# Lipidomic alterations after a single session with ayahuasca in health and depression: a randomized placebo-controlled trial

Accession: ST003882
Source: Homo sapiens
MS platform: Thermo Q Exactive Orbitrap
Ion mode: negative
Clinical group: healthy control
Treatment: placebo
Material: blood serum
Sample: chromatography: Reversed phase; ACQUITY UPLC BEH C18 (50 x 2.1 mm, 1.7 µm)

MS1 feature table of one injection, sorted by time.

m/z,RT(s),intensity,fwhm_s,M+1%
206.980,806,2.8e5,15,-
617.959,806,2.8e5,10,-
785.007,806,2.5e5,14,-
336.952,806,2.2e5,8,-
467.287,806,2.0e5,14,-
726.937,806,1.6e5,4,-
754.937,807,4.0e5,12,-
510.918,807,3.6e5,10,-
380.005,807,3.4e5,10,-
376.987,807,3.4e5,13,-
509.005,807,3.2e5,15,-
336.966,807,3.0e5,17,-
379.988,807,2.7e5,11,-
678.959,807,2.6e5,4,-
218.043,807,1.7e5,7,-
516.952,807,2.9e5,12,-
198.113,807,2.6e5,20,-
832.913,807,2.5e5,11,-
860.994,807,2.5e5,18,-
382.982,807,2.3e5,14,-
201.016,807,2.2e5,25,-
542.991,808,4.2e5,12,-
425.040,808,2.9e5,10,-
670.574,808,2.8e5,12,-
763.013,808,2.8e5,7,-
560.988,808,2.7e5,17,-
503.025,808,2.1e5,11,-
494.225,808,1.7e5,4,-
229.108,808,1.6e5,6,-
830.922,809,3.9e5,7,-
552.971,809,3.6e5,12,-
375.202,809,3.0e5,14,-
363.008,809,2.8e5,18,-
276.931,809,2.6e5,7,-
157.036,809,2.6e5,15,-
569.951,809,2.4e5,7,-
583.029,809,2.0e5,12,-
575.954,810,4.1e5,5,-
141.023,810,4.0e5,5,-
605.024,810,3.8e5,16,-
748.919,810,3.5e5,10,-
630.958,810,2.9e5,7,-
659.550,810,2.8e5,9,-
353.137,810,1.9e5,5,-
371.207,810,1.9e5,18,-
467.205,810,1.8e5,15,-
317.197,810,1.7e5,18,-
615.325,810,1.4e5,6,-
219.999,810,3.9e5,20,-
502.988,810,2.6e5,15,-
636.975,810,2.2e5,14,-
146.963,810,1.9e5,5,-
517.301,810,1.6e5,12,-
447.224,810,1.5e5,13,-
443.229,810,1.3e5,5,-
301.002,811,2.1e5,23,-
450.198,811,2.0e5,8,-
389.077,811,1.9e5,18,-
375.166,811,1.8e5,17,-
174.992,812,4.2e5,30,-
459.260,812,2.4e5,16,-
362.016,812,2.2e5,13,-
478.229,812,2.1e5,7,-
503.286,812,2.0e5,18,-
508.240,812,1.7e5,9,-
461.276,812,1.6e5,12,-
489.270,812,2.3e5,15,-
409.163,812,2.1e5,14,-
616.988,812,2.1e5,13,-
461.239,812,2.0e5,10,-
675.995,812,1.8e5,10,-
520.997,812,1.8e5,8,-
698.992,812,1.8e5,7,-
228.205,813,2.5e5,8,-
433.208,813,2.4e5,7,-
361.223,813,2.0e5,7,-
403.270,813,1.4e5,10,-
552.266,814,2.8e5,13,-
145.087,814,2.3e5,13,-
536.271,814,2.1e5,16,-
487.291,814,1.6e5,11,-
303.145,814,1.6e5,7,-
371.171,815,1.9e5,12,-
361.187,815,1.8e5,12,-
491.287,815,1.7e5,3,-
452.214,815,1.6e5,7,-
427.234,815,1.4e5,5,-
221.067,815,1.3e5,7,-
141.011,815,3.2e5,10,-
202.997,815,3.1e5,18,-
197.963,815,2.1e5,10,-
391.197,815,2.0e5,7,-
389.218,815,1.4e5,7,-
345.192,815,1.4e5,6,-
142.012,815,1.3e5,7,-
129.976,815,1.3e5,7,-
509.253,816,2.4e5,11,-
415.234,816,2.3e5,17,-
471.260,816,1.9e5,5,-
389.182,816,1.9e5,14,-
